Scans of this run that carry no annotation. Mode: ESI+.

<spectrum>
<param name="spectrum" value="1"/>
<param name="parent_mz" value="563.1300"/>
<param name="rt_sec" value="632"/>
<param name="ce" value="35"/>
<Mz>427.1568 495.0357</Mz>
<h>100 12</h>
</spectrum>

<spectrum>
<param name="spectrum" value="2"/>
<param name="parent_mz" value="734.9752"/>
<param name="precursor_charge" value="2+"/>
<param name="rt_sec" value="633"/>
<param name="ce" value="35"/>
<Mz>327.0905 462.8436 530.9764 598.8227 666.2119 666.9849 938.8767 1006.6457 1142.5302</Mz>
<h>7 25 49 100 7 36 4 3 3</h>
</spectrum>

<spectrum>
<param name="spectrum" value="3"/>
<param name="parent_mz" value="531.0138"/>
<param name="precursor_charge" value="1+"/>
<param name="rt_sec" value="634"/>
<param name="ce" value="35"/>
<Mz>326.9866 394.9935 462.8420</Mz>
<h>30 48 100</h>
</spectrum>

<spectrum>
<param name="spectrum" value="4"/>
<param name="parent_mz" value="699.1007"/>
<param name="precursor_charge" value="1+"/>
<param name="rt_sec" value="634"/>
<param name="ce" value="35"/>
<Mz>427.2542 495.0346 562.9688 626.0743 631.0757</Mz>
<h>28 5 89 23 100</h>
</spectrum>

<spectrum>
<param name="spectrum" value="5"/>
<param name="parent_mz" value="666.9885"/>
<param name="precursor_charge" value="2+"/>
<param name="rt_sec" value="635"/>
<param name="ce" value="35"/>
<Mz>394.9160 462.9796 530.8932 598.9457</Mz>
<h>4 10 100 8</h>
</spectrum>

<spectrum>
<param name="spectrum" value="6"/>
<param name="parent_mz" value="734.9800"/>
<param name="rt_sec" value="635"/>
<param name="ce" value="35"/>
<Mz>327.0361 462.8572 530.8975 598.8427 666.7878</Mz>
<h>5 28 52 100 40</h>
</spectrum>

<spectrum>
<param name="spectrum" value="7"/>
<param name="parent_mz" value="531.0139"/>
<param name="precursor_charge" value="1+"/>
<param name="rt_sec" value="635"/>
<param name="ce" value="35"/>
<Mz>327.0909 394.9348 462.9088</Mz>
<h>35 47 100</h>
</spectrum>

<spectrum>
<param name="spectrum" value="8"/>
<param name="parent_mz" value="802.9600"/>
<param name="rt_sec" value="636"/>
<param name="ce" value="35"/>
<Mz>530.8294 635.0361 648.5651 665.4586 666.3155 667.0828 734.3726 735.1191 757.8043 794.0125</Mz>
<h>100 28 23 19 33 53 28 33 12 50</h>
</spectrum>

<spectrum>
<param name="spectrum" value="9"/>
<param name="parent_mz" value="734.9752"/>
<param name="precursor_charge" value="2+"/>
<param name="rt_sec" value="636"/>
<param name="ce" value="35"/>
<Mz>327.0372 462.8558 530.9001 598.8335 666.7874 938.6639 1142.6650</Mz>
<h>7 29 54 100 38 5 4</h>
</spectrum>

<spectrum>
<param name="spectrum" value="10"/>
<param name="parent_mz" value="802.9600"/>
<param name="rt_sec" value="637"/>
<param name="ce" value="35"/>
<Mz>395.2418 462.6990 530.9686 598.7285 666.9007 711.1309 734.8043</Mz>
<h>3 12 68 27 100 5 38</h>
</spectrum>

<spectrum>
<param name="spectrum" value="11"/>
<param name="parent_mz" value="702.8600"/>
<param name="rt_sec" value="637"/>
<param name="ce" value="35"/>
<Mz>362.8550 430.9434 498.8222 566.8817 634.3028 634.9547</Mz>
<h>5 49 15 100 7 35</h>
</spectrum>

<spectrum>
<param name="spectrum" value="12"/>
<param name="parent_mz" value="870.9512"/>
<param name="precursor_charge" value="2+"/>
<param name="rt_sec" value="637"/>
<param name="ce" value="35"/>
<Mz>463.1292 530.9273 599.1194 666.9827 734.8258 755.5433 802.6176 847.1586 1146.3158 1185.9045</Mz>
<h>13 25 28 12 100 10 90 15 11 13</h>
</spectrum>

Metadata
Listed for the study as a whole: food metagenome, blank sample
MS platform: LTQ-FT (Thermo Fisher Scientific)
This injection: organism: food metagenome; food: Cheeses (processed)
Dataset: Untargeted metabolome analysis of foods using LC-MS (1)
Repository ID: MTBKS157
